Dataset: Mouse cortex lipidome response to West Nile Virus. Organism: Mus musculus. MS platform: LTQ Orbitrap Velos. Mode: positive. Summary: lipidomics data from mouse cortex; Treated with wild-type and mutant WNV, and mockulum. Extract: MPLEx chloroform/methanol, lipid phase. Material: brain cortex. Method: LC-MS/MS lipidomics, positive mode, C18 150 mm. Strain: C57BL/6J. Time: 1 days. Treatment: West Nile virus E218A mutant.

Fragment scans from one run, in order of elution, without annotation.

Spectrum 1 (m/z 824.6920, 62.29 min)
m/z 532.5460 (0.06), 644.5315 (0.25), 765.6772 (1.00), 788.6896 (0.05), 806.0570 (0.05), 806.6681 (0.11), 807.7728 (0.07)

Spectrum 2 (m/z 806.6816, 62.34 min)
m/z 264.2283 (0.39), 626.6558 (1.00), 628.6668 (0.11), 644.6515 (0.36)

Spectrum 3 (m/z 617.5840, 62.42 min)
m/z 149.1140 (0.02), 264.2782 (0.03), 265.1933 (0.04), 275.2073 (0.02), 279.2945 (0.05), 287.3433 (0.04), 289.3145 (0.06), 293.2799 (0.05), 305.2896 (0.11), 307.2661 (0.60), 309.2325 (0.16), 310.2632 (0.05), 327.2778 (0.05), 333.2644 (0.20), 334.3590 (0.05), 351.3487 (0.04), 557.6447 (0.03), 581.5568 (0.05), 599.5571 (0.41), 600.6594 (0.04), 617.5748 (1.00)

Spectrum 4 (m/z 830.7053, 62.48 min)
m/z 383.2565 (0.16), 403.2936 (0.15), 442.2980 (0.25), 519.3781 (0.20), 574.6229 (0.12), 578.3435 (0.15), 579.5604 (0.56), 621.8017 (0.14), 668.5856 (0.50), 689.3550 (0.13), 700.6260 (0.16), 706.6672 (0.12), 743.5316 (0.21), 744.4288 (0.14), 750.4507 (0.14), 759.6855 (0.15), 770.7761 (0.14), 787.5894 (0.67), 788.5676 (0.22), 791.0743 (0.20), 806.0598 (0.14), 812.6427 (1.00)

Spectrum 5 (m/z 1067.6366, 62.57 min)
m/z 787.3290 (0.26), 843.3893 (0.96), 899.4526 (1.00), 955.5153 (0.86), 1011.5805 (0.16)

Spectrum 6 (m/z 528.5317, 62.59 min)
m/z 245.3023 (0.15), 255.1760 (0.27), 264.2690 (0.26), 265.1063 (0.16), 319.3202 (0.16), 322.3796 (0.22), 352.3507 (0.15), 375.2797 (0.13), 381.4413 (0.39), 387.4264 (0.26), 402.4876 (0.41), 432.4551 (0.17), 440.2348 (0.14), 455.5229 (0.33), 468.2643 (0.16), 472.2160 (0.15), 482.7623 (0.15), 484.5210 (0.25), 486.3718 (0.16), 492.6030 (0.15), 510.4405 (0.34), 511.4453 (1.00)

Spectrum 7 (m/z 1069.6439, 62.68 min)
m/z 956.5629 (0.05), 957.5347 (0.16), 1012.6414 (0.13), 1013.5813 (1.00), 1014.3250 (0.05)

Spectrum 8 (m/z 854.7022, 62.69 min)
m/z 184.0727 (1.00), 581.5786 (0.04)

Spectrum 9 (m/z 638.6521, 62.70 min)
m/z 276.1835 (0.05), 283.1782 (0.47), 311.3099 (0.30), 312.3570 (0.05), 356.4015 (0.04), 438.4872 (0.06), 505.4165 (0.04), 507.6962 (0.04), 557.4332 (0.06), 582.2407 (0.69), 592.7013 (0.10), 593.6381 (1.00), 594.5596 (0.05), 602.5033 (0.05), 613.6899 (0.05), 620.7275 (0.53), 621.6694 (0.06)

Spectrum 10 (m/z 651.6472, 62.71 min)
m/z 141.0229 (0.11), 147.1244 (0.11), 161.1216 (0.08), 197.0594 (0.08), 199.1184 (0.19), 214.2509 (0.08), 215.1116 (0.13), 229.2637 (0.13), 292.1477 (0.11), 297.2356 (0.09), 312.1392 (0.09), 324.2683 (0.10), 341.2290 (0.87), 342.3145 (0.51), 367.2412 (0.21), 368.4463 (0.34), 382.3489 (0.09), 383.4108 (0.09), 395.2066 (0.12), 426.1913 (0.08), 622.5190 (0.10), 634.6666 (1.00)

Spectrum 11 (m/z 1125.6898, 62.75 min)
m/z 467.0509 (0.17), 475.2744 (0.20), 485.3814 (0.06), 503.4720 (0.11), 624.7402 (0.12), 626.7910 (0.07), 741.2177 (0.20), 805.6189 (0.05), 907.6180 (0.24), 912.0885 (0.18), 937.9379 (0.17), 1019.8756 (0.28), 1067.6515 (0.35), 1068.3798 (0.13), 1107.8074 (1.00), 1108.5643 (0.24)

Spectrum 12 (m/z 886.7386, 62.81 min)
m/z 252.2674 (0.18), 264.2677 (1.00), 282.2786 (0.12)

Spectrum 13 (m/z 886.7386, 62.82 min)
m/z 495.2664 (0.04), 502.2365 (0.08), 527.4868 (0.06), 615.7106 (0.05), 706.7451 (0.05), 724.4323 (0.07), 736.4545 (0.04), 780.7581 (0.06), 850.7666 (1.00), 851.7369 (0.91), 852.8822 (0.16), 868.8134 (0.07)

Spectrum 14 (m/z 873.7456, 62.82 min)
m/z 184.0727 (1.00), 185.0763 (0.29), 186.0770 (0.18)

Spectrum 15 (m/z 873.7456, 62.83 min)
m/z 184.2028 (0.03), 423.3416 (0.02), 429.2303 (0.06), 430.3327 (0.10), 435.2717 (0.02), 466.3902 (0.14), 467.3837 (0.13), 473.3625 (0.01), 490.4076 (0.02), 506.3184 (0.17), 507.4058 (0.18), 533.3527 (0.02), 547.4821 (0.02), 603.5543 (0.02), 653.5447 (0.02), 692.7333 (0.03), 696.5115 (0.01), 771.7227 (0.02), 814.4778 (0.02), 855.7719 (0.06), 856.7206 (0.03), 873.7528 (1.00)

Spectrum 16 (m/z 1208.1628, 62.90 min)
m/z 459.4998 (0.13), 507.2488 (0.11), 556.3904 (0.51), 557.4910 (0.32), 558.4400 (0.08), 563.8160 (0.12), 573.3197 (0.08), 600.3247 (0.18), 605.4105 (0.08), 615.6041 (1.00), 740.0629 (0.12), 822.8075 (0.11), 890.6865 (0.08), 895.0469 (0.13), 911.4456 (0.08), 947.9390 (0.11), 1000.1008 (0.11), 1032.0872 (0.08), 1147.5533 (0.10), 1160.4440 (0.08), 1174.8728 (0.10), 1190.0905 (0.32)

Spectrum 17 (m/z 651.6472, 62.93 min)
m/z 157.1272 (0.08), 159.0519 (0.08), 169.1009 (0.13), 171.1075 (0.21), 173.2078 (0.16), 179.2260 (0.09), 183.0228 (0.10), 186.9682 (0.09), 195.0874 (0.09), 199.1174 (0.10), 207.0860 (0.07), 225.2262 (0.09), 252.1784 (0.07), 266.2185 (0.10), 291.3622 (0.10), 297.2475 (0.09), 341.2896 (0.96), 367.2897 (0.07), 369.3493 (0.08), 565.4674 (0.10), 621.7295 (0.19), 633.5966 (1.00)

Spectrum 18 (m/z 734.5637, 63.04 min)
m/z 183.9664 (1.00), 364.2021 (0.05), 365.2510 (0.05), 593.5904 (0.38), 715.6614 (0.04), 716.6464 (0.04)

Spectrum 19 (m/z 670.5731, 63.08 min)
m/z 95.0854 (0.32), 115.0840 (0.25), 121.1016 (0.24), 200.2037 (0.24), 203.9408 (0.20), 210.2544 (0.27), 216.0205 (0.26), 250.2513 (0.32), 254.2472 (0.36), 268.2638 (0.96), 283.2630 (0.22), 284.2749 (0.23), 286.2697 (0.27), 351.7893 (0.21), 388.7165 (0.23), 389.2550 (0.23), 408.4213 (0.35), 425.1643 (0.54), 506.1227 (0.24), 634.6169 (0.43), 652.6230 (1.00)

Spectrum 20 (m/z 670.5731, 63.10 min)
m/z 268.3149 (0.04), 385.1677 (0.15), 523.5455 (0.05), 539.0417 (0.05), 573.4741 (0.09), 606.5654 (0.05), 607.6378 (0.69), 624.7156 (0.07), 625.5617 (1.00), 626.2225 (0.05), 634.6429 (0.07), 652.5532 (0.87), 653.4387 (0.25)

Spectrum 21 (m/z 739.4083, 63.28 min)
m/z 184.1697 (0.19), 339.8783 (0.39), 343.4029 (0.66), 365.4056 (0.87), 418.3366 (0.40), 451.4138 (0.38), 495.5443 (0.21), 554.2261 (0.22), 558.5514 (0.43), 590.5463 (0.25), 599.7247 (0.18), 635.4854 (0.32), 666.0031 (0.25), 680.5569 (0.21), 686.3231 (0.26), 696.8174 (0.33), 705.4811 (0.19), 708.9825 (0.25), 721.6265 (1.00), 722.2819 (0.41), 723.1890 (0.48), 731.2568 (0.65)

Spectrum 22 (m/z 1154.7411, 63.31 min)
m/z 410.2725 (0.16), 503.6890 (0.22), 520.2692 (0.14), 522.4966 (0.17), 528.3961 (0.24), 572.5355 (0.39), 578.3627 (0.26), 606.5183 (0.13), 695.6927 (0.19), 782.6067 (0.22), 834.5486 (0.28), 846.9553 (0.12), 850.8530 (0.13), 943.0988 (0.18), 988.1093 (0.16), 1010.8682 (0.13), 1067.8865 (0.27), 1093.0975 (0.17), 1095.2861 (0.15), 1098.9465 (0.18), 1136.1731 (0.61), 1136.9913 (1.00)

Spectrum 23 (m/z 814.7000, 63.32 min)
m/z 120.9655 (0.10), 164.0077 (0.13), 184.0725 (1.00), 185.0771 (0.06), 207.9967 (0.21), 254.7797 (0.05), 265.2723 (0.10), 373.3543 (0.04), 651.5356 (0.10), 673.5122 (0.32), 716.4571 (0.06), 781.6027 (0.05), 814.6921 (0.11)

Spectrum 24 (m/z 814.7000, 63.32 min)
m/z 184.0994 (0.14), 207.9748 (0.08), 629.5696 (0.21), 633.9537 (0.06), 634.6343 (0.18), 651.6060 (0.08), 652.7424 (0.09), 673.6473 (0.96), 691.6619 (0.22), 716.5199 (0.26), 751.8302 (0.06), 756.6714 (0.06), 771.4652 (0.97), 796.7079 (1.00), 797.5630 (0.14)

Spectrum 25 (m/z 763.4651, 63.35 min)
m/z 184.0372 (0.29), 321.9984 (0.22), 389.3965 (0.36), 407.3744 (1.00), 745.4948 (0.07), 746.4385 (0.29)

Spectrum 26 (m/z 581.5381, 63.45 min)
m/z 141.0642 (0.08), 239.1386 (0.14), 240.2564 (0.05), 243.1693 (0.05), 250.2628 (0.09), 299.1940 (0.06), 329.3142 (0.07), 341.1975 (0.10), 372.0474 (0.07), 473.5201 (0.05), 489.2903 (0.05), 509.5055 (0.05), 525.2375 (1.00), 526.2416 (0.23), 545.4619 (0.22), 552.2010 (0.05), 565.5477 (0.05)

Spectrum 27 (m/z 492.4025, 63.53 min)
m/z 285.2245 (0.10), 420.4357 (0.09), 432.3787 (0.37), 474.6509 (1.00), 476.4678 (0.16)

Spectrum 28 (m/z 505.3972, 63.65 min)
m/z 123.0123 (0.08), 245.2120 (0.55), 281.1452 (0.19), 289.3505 (0.26), 341.2961 (0.29), 365.1901 (0.13), 376.1320 (0.43), 415.4474 (0.65), 417.2974 (0.15), 433.4453 (0.84), 446.4523 (0.12), 449.3737 (0.45), 451.3940 (0.76), 461.3912 (0.39), 477.4704 (0.24), 487.5891 (1.00), 488.5583 (0.46), 503.3853 (0.13)

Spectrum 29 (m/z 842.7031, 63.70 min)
m/z 146.9810 (0.04), 184.0726 (1.00), 207.9962 (0.07), 767.3477 (0.05)

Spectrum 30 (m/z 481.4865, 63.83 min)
m/z 389.4305 (0.04), 406.4816 (0.06), 407.4326 (0.15), 425.4769 (0.04), 426.4699 (0.38), 427.4679 (1.00)

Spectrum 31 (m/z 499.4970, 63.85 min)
m/z 137.1535 (0.18), 155.0312 (0.25), 197.1116 (0.21), 217.1309 (0.33), 219.8385 (0.24), 239.2653 (0.42), 309.2411 (0.24), 427.4406 (0.39), 443.1315 (0.25), 471.5069 (0.59), 481.4594 (1.00), 497.2927 (0.32)

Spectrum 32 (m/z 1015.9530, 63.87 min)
m/z 389.2069 (0.31), 619.6479 (0.13), 628.7350 (0.25), 629.6086 (0.40), 630.5490 (0.58), 631.5742 (0.50), 635.4600 (0.15), 651.5798 (0.11), 708.3055 (0.11), 732.4836 (0.21), 733.5682 (0.26), 754.6044 (0.15), 809.8574 (0.13), 880.8643 (0.27), 882.7345 (0.12), 885.8956 (0.13), 955.9210 (0.27), 956.6115 (0.27), 970.8508 (0.14), 996.7910 (0.17), 997.8855 (1.00), 998.7804 (0.27)

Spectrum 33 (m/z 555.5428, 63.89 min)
m/z 167.2070 (0.03), 271.2930 (0.03), 295.1103 (0.05), 309.3320 (0.03), 340.3017 (0.02), 365.2901 (0.05), 397.2132 (0.03), 401.1964 (0.03), 411.2058 (0.05), 419.4814 (0.02), 421.4483 (0.02), 443.1177 (0.04), 447.8256 (0.03), 455.1462 (0.03), 495.2442 (0.04), 499.3414 (0.20), 500.3076 (0.07), 501.4555 (0.03), 527.8697 (0.02), 537.7346 (0.11), 539.3536 (0.03), 555.5382 (1.00)

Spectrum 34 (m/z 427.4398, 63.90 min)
m/z 182.2215 (0.29), 220.2086 (0.37), 225.1307 (0.24), 230.2865 (0.25), 244.2980 (0.51), 245.3051 (0.27), 258.2058 (0.55), 259.2636 (0.58), 269.2738 (0.36), 272.2385 (0.42), 281.3222 (0.21), 286.3305 (0.59), 287.2666 (0.47), 301.3047 (0.58), 314.3681 (0.48), 315.3689 (1.00), 328.3642 (0.56), 329.2879 (0.92), 356.3529 (0.21), 357.3975 (0.68), 370.4483 (0.21), 371.4393 (0.25)

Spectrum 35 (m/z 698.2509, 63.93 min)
m/z 147.0652 (0.05), 149.0444 (0.76), 167.0549 (0.16), 207.0314 (0.07), 209.0109 (0.06), 221.0835 (1.00), 225.0422 (0.97), 227.0213 (0.05), 239.0940 (0.47), 281.0502 (0.35), 285.0085 (0.05), 295.1021 (0.11), 299.0606 (0.43), 355.0683 (0.06)

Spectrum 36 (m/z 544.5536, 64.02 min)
m/z 101.0446 (0.05), 111.1179 (0.06), 122.8504 (0.05), 127.9457 (0.05), 135.0797 (0.10), 141.8781 (0.06), 167.9930 (0.16), 173.0965 (0.09), 184.0766 (0.06), 207.1326 (0.06), 223.0918 (0.08), 227.0828 (0.30), 278.2470 (1.00), 334.3000 (0.05), 450.7708 (0.06), 490.5965 (0.06), 527.4855 (0.18), 544.5573 (0.18)

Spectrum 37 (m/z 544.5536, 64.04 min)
m/z 123.1253 (0.13), 173.0952 (0.08), 227.1544 (0.29), 250.0691 (0.25), 278.2276 (0.65), 327.1988 (0.08), 356.1308 (0.14), 447.3346 (0.32), 485.9377 (0.13), 486.5743 (0.09), 488.3088 (0.16), 508.2431 (0.59), 516.3549 (0.14), 526.7241 (1.00), 528.0338 (0.20)

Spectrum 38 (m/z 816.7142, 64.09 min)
m/z 184.0127 (0.08), 631.6349 (0.11), 652.7906 (0.12), 653.7079 (0.28), 654.6875 (1.00), 675.6737 (0.07), 718.6099 (0.05), 798.6754 (0.08)

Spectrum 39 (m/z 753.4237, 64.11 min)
m/z 340.0047 (0.18), 361.3209 (0.37), 378.7049 (0.05), 379.3448 (1.00), 392.1431 (0.07), 393.2810 (0.04), 655.7075 (0.05), 694.4950 (0.14), 735.4601 (0.08), 736.3966 (0.35)

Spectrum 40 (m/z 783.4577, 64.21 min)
m/z 183.9986 (0.21), 414.3064 (0.07), 599.9912 (0.12), 600.5946 (0.20), 603.6157 (0.39), 605.7375 (0.05), 620.7546 (0.06), 621.6308 (0.12), 642.5820 (0.04), 723.6500 (0.05), 724.5281 (1.00), 739.7809 (0.08), 740.6472 (0.97), 765.7502 (0.04)

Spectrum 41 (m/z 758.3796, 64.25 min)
m/z 184.0725 (0.40), 184.8266 (0.04), 251.9138 (0.04), 347.3787 (0.05), 367.3188 (0.33), 369.3334 (0.19), 456.6822 (0.05), 543.0109 (0.04), 543.0506 (0.04), 644.3750 (0.04), 758.3809 (1.00)

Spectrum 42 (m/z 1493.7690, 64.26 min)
m/z 597.4850 (0.18), 623.5996 (0.16), 853.4989 (0.06), 871.4409 (0.69), 872.3196 (0.04), 873.2733 (0.05), 896.5909 (0.05), 897.4867 (1.00)

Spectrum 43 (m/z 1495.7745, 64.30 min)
m/z 597.4570 (0.21), 598.4526 (0.19), 599.5558 (0.05), 623.5143 (0.25), 624.4879 (0.24), 625.4867 (0.04), 854.5487 (0.06), 871.4634 (0.80), 872.4584 (0.98), 873.4712 (0.20), 880.5330 (0.05), 897.5140 (0.83), 898.4580 (1.00), 899.4733 (0.25)

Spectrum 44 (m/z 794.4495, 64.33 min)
m/z 264.2740 (0.51), 320.3978 (0.07), 614.6180 (1.00), 616.8230 (0.22), 632.6439 (0.25)

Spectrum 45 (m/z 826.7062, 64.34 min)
m/z 673.5811 (0.25), 763.6991 (0.07), 767.6379 (1.00), 771.5737 (0.05), 808.8281 (0.27), 809.8175 (0.05)

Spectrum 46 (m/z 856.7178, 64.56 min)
m/z 167.9793 (0.08), 184.0726 (1.00), 769.4799 (0.07)

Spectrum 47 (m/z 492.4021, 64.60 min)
m/z 153.1634 (0.18), 181.1682 (0.13), 209.0439 (0.08), 238.2085 (0.07), 295.3592 (0.43), 306.3247 (0.45), 367.1058 (0.20), 401.4861 (0.64), 418.1296 (0.06), 437.4910 (0.18), 450.5512 (0.09), 456.5113 (0.61), 457.4492 (0.39), 474.2306 (1.00)

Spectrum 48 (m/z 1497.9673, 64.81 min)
m/z 600.6161 (0.27), 624.5142 (0.28), 625.6063 (0.30), 848.4785 (0.30), 849.6049 (0.45), 850.5963 (0.33), 871.5145 (0.43), 872.5361 (0.58), 873.5581 (0.71), 874.4806 (0.95), 875.5217 (0.75), 876.5215 (0.34), 895.4733 (0.50), 896.5970 (0.62), 897.4563 (0.78), 898.4995 (1.00), 899.4847 (0.89), 900.4584 (0.58), 921.6088 (0.46), 922.5300 (0.70), 923.5668 (0.47), 924.4424 (0.41)

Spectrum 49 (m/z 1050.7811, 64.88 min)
m/z 398.2845 (0.18), 400.2817 (0.47), 428.4406 (0.35), 440.2369 (0.15), 444.1627 (0.18), 526.4853 (0.77), 627.5959 (0.22), 632.7169 (0.20), 724.9321 (0.15), 725.8197 (0.39), 746.6174 (0.50), 764.5969 (1.00), 766.6014 (0.71), 867.8376 (0.67), 987.9420 (0.17), 990.8798 (0.15), 1014.8398 (0.16), 1016.2926 (0.17), 1032.2090 (0.23), 1033.0360 (0.37), 1033.8370 (0.26), 1041.6202 (0.23)

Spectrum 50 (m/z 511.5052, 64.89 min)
m/z 227.0323 (0.11), 255.0968 (0.03), 342.0543 (0.03), 355.2064 (0.04), 367.3509 (0.02), 437.3328 (0.03), 439.4258 (0.06), 447.4095 (0.02), 455.3745 (0.06), 469.4369 (0.04), 493.4361 (0.39), 496.1844 (0.03), 509.5790 (0.05), 511.5016 (1.00)

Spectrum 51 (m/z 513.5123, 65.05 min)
m/z 132.1102 (0.22), 139.1281 (0.20), 150.0613 (0.52), 159.0781 (0.40), 321.3111 (0.64), 359.4322 (0.56), 370.7858 (0.19), 375.4456 (0.47), 389.1039 (0.26), 398.3904 (0.57), 405.8467 (0.24), 439.1769 (0.18), 455.1447 (0.50), 455.9454 (0.71), 457.4203 (1.00), 458.4418 (0.41), 465.3622 (0.40), 471.0345 (0.69), 494.4633 (0.34), 495.3881 (0.97), 496.4327 (0.29), 511.3061 (0.79)

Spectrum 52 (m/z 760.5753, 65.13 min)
m/z 184.0053 (1.00), 364.3109 (0.07), 369.3301 (0.20), 392.2754 (0.71), 619.7034 (0.05), 741.9222 (0.04), 742.6696 (0.16)

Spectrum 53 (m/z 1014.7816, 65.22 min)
m/z 93.0697 (0.05), 95.0854 (0.05), 121.1009 (0.04), 279.2675 (0.06), 282.2785 (0.23), 307.2989 (0.05), 310.3098 (0.29), 385.2729 (0.15), 532.5438 (0.76), 612.5101 (0.05), 630.5203 (1.00)

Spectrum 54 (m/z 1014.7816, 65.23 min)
m/z 607.5808 (0.10), 630.5479 (1.00), 635.5657 (0.09), 996.7852 (0.34)

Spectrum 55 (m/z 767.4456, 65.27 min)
m/z 303.2717 (0.22), 336.2220 (0.10), 339.3556 (0.09), 397.4668 (0.11), 417.2169 (0.20), 431.6902 (0.16), 445.7157 (0.15), 481.5606 (0.14), 485.2343 (0.11), 527.2079 (0.16), 535.5157 (0.21), 587.6630 (1.00), 605.8572 (0.23), 609.6641 (0.09), 613.7601 (0.21), 626.6497 (0.12), 669.5022 (0.76), 695.7316 (0.15), 723.6550 (0.10), 726.7267 (0.24), 744.9363 (0.38), 749.8125 (0.40)

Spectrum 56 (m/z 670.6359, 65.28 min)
m/z 329.2334 (0.20), 330.3197 (0.10), 341.3983 (0.09), 383.4445 (0.13), 385.4361 (0.09), 397.4239 (0.69), 403.3045 (0.07), 404.3145 (0.11), 411.3479 (0.52), 425.4544 (0.30), 439.5153 (0.09), 453.4044 (0.13), 467.5135 (0.13), 481.4509 (0.14), 495.4386 (0.11), 509.5412 (0.27), 537.6042 (0.63), 607.5693 (1.00), 625.5226 (0.12), 635.7309 (0.16), 652.7275 (0.94), 653.5339 (0.34)

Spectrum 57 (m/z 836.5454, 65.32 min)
m/z 184.0681 (0.18), 407.3311 (0.10), 436.0215 (0.28), 453.4570 (0.21), 524.3762 (0.14), 525.6315 (0.19), 552.5554 (0.46), 651.6663 (0.34), 664.5403 (0.12), 690.8212 (0.40), 696.6654 (0.20), 712.6631 (1.00), 713.8004 (0.78), 738.6062 (0.28), 763.6511 (0.30), 776.3348 (0.14), 777.4485 (0.30), 791.5658 (0.45), 793.6986 (0.14), 799.0258 (0.30), 818.5962 (0.72), 819.9875 (0.25)

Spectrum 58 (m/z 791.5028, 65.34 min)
m/z 264.2880 (0.19), 265.1996 (0.04), 450.4196 (0.05), 503.7732 (0.04), 522.6771 (0.04), 525.6022 (0.06), 612.6014 (1.00), 614.6595 (0.14), 630.7103 (0.45), 651.5972 (0.18), 652.6766 (0.04), 720.8357 (0.07), 756.7050 (0.05), 761.9149 (0.11), 762.6487 (0.15), 774.7026 (0.10)

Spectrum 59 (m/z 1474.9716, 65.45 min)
m/z 599.6050 (0.32), 600.5728 (0.24), 601.6990 (0.47), 602.6577 (0.22), 603.5532 (0.13), 624.6245 (0.10), 848.5626 (0.10), 849.5559 (0.21), 850.5945 (0.14), 851.5485 (0.29), 852.5984 (0.13), 873.4813 (0.66), 874.4923 (0.73), 875.5458 (1.00), 876.5403 (0.90), 877.6206 (0.41), 878.4971 (0.11), 898.6224 (0.15), 899.5946 (0.33), 900.6318 (0.34), 901.5912 (0.27), 925.5271 (0.10)

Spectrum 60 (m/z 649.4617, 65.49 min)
m/z 348.1767 (0.08), 349.1973 (0.05), 385.2752 (0.05), 386.2548 (0.12), 387.2452 (0.07), 441.3383 (0.30), 442.3326 (1.00), 443.3259 (0.95), 592.4628 (0.14), 593.4633 (0.51)

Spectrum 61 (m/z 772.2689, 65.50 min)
m/z 147.0654 (0.05), 149.0442 (0.58), 167.0546 (0.15), 184.0714 (0.09), 209.0101 (0.05), 221.0833 (1.00), 225.0421 (0.64), 239.0939 (0.35), 281.0501 (0.29), 295.1023 (0.19), 299.0605 (0.30), 308.2935 (0.09), 355.0722 (0.05), 369.1205 (0.09), 442.2953 (0.07), 443.7908 (0.04), 457.0502 (0.04), 674.5123 (0.08)

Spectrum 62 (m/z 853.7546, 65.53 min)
m/z 366.1027 (0.21), 505.2738 (0.18), 523.4305 (0.14), 541.2419 (0.25), 590.5211 (0.15), 597.5625 (0.14), 645.4406 (0.23), 647.3574 (0.41), 673.0193 (0.66), 673.7711 (0.70), 691.6273 (0.35), 727.5128 (0.41), 730.6963 (0.24), 753.5920 (0.23), 755.4894 (0.20), 794.8024 (0.26), 808.7812 (0.18), 810.6201 (1.00), 824.1302 (0.43), 826.0264 (0.22), 834.8341 (0.37), 835.8344 (0.54)

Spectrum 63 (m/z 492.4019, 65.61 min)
m/z 105.0958 (0.07), 119.0731 (0.08), 200.0718 (0.11), 270.0953 (0.07), 284.3048 (0.08), 338.3364 (0.08), 352.8596 (0.40), 366.3884 (0.12), 385.3338 (0.26), 403.0231 (0.04), 405.2572 (0.23), 417.3409 (0.14), 437.3354 (0.28), 443.3657 (0.16), 447.4126 (1.00), 451.4554 (0.19), 464.2015 (0.05), 475.5117 (0.15)
